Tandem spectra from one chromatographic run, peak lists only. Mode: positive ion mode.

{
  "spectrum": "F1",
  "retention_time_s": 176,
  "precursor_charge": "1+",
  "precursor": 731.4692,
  "peaks": [[731.4701, 100], [373.2285, 8], [602.3515, 5], [699.4826, 5], [261.2590, 4], [265.1562, 3], [728.4456, 2], [687.3995, 2]]
}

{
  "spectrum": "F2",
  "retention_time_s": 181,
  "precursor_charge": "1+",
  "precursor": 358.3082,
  "peaks": [[358.3089, 100], [303.1337, 18], [240.2739, 15], [129.0930, 9], [83.0839, 7], [97.0742, 6], [120.0895, 4]]
}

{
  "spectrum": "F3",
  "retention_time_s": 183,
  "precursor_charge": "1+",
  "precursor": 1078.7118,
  "peaks": [[1078.7180, 100]]
}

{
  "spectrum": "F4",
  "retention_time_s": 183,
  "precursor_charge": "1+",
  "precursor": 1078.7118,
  "peaks": [[1078.7180, 100], [572.4456, 1]]
}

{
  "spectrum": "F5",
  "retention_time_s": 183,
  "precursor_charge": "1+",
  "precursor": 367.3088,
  "peaks": [[367.3105, 100], [149.0949, 2], [118.0643, 2], [55.0538, 2], [144.1116, 2], [125.0891, 1], [324.3203, 1]]
}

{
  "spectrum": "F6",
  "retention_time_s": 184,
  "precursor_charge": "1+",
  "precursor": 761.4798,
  "peaks": [[761.4837, 100]]
}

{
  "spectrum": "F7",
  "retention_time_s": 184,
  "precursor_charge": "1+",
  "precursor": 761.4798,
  "peaks": [[761.4835, 100], [743.4819, 1]]
}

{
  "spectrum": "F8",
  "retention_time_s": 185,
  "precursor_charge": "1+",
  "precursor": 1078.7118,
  "peaks": [[1078.7103, 100], [378.1917, 35], [857.8462, 21], [416.3478, 15], [614.3452, 14], [661.4084, 12], [189.7851, 7], [493.4015, 6], [1072.9945, 5], [1073.8734, 2]]
}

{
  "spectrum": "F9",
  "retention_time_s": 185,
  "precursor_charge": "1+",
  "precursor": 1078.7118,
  "peaks": [[1078.7185, 100], [221.1425, 14], [344.2818, 14], [1073.2323, 7], [1076.7306, 5]]
}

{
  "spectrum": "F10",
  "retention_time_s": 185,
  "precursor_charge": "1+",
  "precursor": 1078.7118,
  "peaks": [[1078.7137, 100], [57.0324, 21], [1034.7095, 15], [933.6172, 14], [89.0528, 12], [87.0417, 11], [515.0655, 10], [693.3505, 9], [993.4947, 7], [820.4646, 7], [913.6052, 5], [657.8180, 4], [1071.8168, 4], [350.2677, 3]]
}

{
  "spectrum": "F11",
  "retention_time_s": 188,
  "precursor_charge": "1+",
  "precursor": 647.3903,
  "peaks": [[647.3881, 100], [346.1519, 7], [353.2651, 3]]
}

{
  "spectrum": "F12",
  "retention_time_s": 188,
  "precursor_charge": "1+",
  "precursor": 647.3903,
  "peaks": [[647.3862, 100], [402.1767, 15], [313.2700, 9], [86.0345, 8], [84.0794, 7], [562.3712, 6], [590.3525, 5], [362.3305, 5], [351.1374, 4], [382.3105, 4], [232.1296, 1]]
}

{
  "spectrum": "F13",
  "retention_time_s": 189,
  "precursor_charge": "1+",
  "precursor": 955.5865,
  "peaks": [[955.5938, 100], [343.1688, 1], [899.5176, 1]]
}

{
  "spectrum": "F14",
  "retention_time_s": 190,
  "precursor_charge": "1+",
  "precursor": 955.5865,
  "peaks": [[955.5912, 100], [826.1907, 1], [713.5276, 1], [484.5753, 1], [791.4686, 1]]
}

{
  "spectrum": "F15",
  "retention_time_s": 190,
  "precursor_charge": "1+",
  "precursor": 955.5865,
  "peaks": [[955.5905, 100], [219.1715, 2], [317.1689, 2], [203.1362, 1], [840.4139, 1], [662.4215, 1], [537.4800, 1], [677.4242, 1], [393.2826, 1], [899.5106, 1], [59.0470, 1], [665.4489, 1], [191.1069, 1], [271.0437, 1]]
}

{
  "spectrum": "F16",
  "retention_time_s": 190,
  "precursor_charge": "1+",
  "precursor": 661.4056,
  "peaks": [[661.4064, 100], [537.3927, 5], [607.4113, 3], [352.2986, 2]]
}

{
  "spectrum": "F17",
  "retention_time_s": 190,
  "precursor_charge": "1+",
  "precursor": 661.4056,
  "peaks": [[661.4072, 100], [551.3159, 23], [608.4030, 21], [602.5132, 15], [607.3937, 9], [615.3802, 9], [318.2721, 8], [480.4703, 8], [633.3785, 8], [547.3408, 7], [657.4460, 5], [314.3054, 4], [625.3792, 2]]
}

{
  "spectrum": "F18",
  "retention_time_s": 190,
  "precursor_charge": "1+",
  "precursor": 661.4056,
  "peaks": [[661.3965, 100], [334.1458, 54], [231.0977, 36], [113.1317, 28], [179.0629, 26], [436.2319, 24], [310.3091, 22], [283.1557, 21], [439.2043, 21], [495.2707, 19], [90.9758, 18], [182.0887, 18], [221.1210, 17], [378.2259, 15]]
}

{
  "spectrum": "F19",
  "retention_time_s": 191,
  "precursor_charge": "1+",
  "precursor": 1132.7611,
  "peaks": [[1132.7653, 100], [480.3627, 1], [1118.2030, 1], [842.5992, 1], [338.6624, 1]]
}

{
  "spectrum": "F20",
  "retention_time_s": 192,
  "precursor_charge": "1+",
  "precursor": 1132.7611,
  "peaks": [[1132.7635, 100], [1116.4325, 1], [886.6304, 1], [501.2877, 1], [985.7111, 1]]
}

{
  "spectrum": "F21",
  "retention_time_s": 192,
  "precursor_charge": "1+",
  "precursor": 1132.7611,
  "peaks": [[1132.7651, 100], [985.6854, 2], [886.6115, 2], [895.6434, 1], [437.2369, 1], [1089.7240, 1], [838.4682, 1], [481.3395, 1], [626.4761, 1], [740.5542, 1], [1028.6985, 1], [586.3524, 1], [626.3550, 1], [1115.7622, 1]]
}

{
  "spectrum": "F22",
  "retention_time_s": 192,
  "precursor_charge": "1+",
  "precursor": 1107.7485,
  "peaks": [[1107.7490, 100], [467.2830, 4], [443.2620, 2], [387.9414, 2], [691.3849, 2], [647.4818, 1], [141.9131, 1]]
}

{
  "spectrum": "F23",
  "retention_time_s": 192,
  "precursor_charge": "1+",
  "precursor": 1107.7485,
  "peaks": [[1107.7457, 100], [526.2888, 14], [73.0647, 12], [662.3937, 12], [643.3815, 12], [430.9214, 9], [461.3803, 9], [960.6573, 6], [1103.7705, 6], [1081.7104, 6], [132.1017, 5], [233.9685, 5], [846.6289, 5], [592.3666, 4]]
}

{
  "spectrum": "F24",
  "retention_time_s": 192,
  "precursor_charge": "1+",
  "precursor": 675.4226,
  "peaks": [[675.4246, 100]]
}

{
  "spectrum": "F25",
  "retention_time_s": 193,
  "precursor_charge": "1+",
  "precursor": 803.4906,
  "peaks": [[803.4940, 100], [803.3353, 1]]
}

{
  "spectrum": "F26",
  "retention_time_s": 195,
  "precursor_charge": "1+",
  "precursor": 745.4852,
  "peaks": [[745.4899, 100], [713.4528, 1], [715.4577, 1], [643.4414, 1], [124.8825, 1]]
}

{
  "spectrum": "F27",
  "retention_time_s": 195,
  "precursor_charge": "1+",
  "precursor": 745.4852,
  "peaks": [[745.4869, 100], [678.4464, 2], [491.2544, 1], [125.0932, 1], [659.4329, 1], [498.3427, 1]]
}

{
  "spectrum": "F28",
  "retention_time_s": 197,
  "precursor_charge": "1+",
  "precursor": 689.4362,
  "peaks": [[689.4393, 100], [451.2476, 18], [685.0013, 17], [185.1131, 12], [227.1302, 11], [686.5721, 10], [370.1989, 7]]
}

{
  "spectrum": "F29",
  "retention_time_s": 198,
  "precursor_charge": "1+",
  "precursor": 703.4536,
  "peaks": [[703.4573, 100], [379.3981, 1]]
}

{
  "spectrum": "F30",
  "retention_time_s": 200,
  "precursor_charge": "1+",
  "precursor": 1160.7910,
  "peaks": [[1160.7937, 100], [1153.2394, 1]]
}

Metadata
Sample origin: Antarctic bacteria
Instrument: Agilent QTOF
Study: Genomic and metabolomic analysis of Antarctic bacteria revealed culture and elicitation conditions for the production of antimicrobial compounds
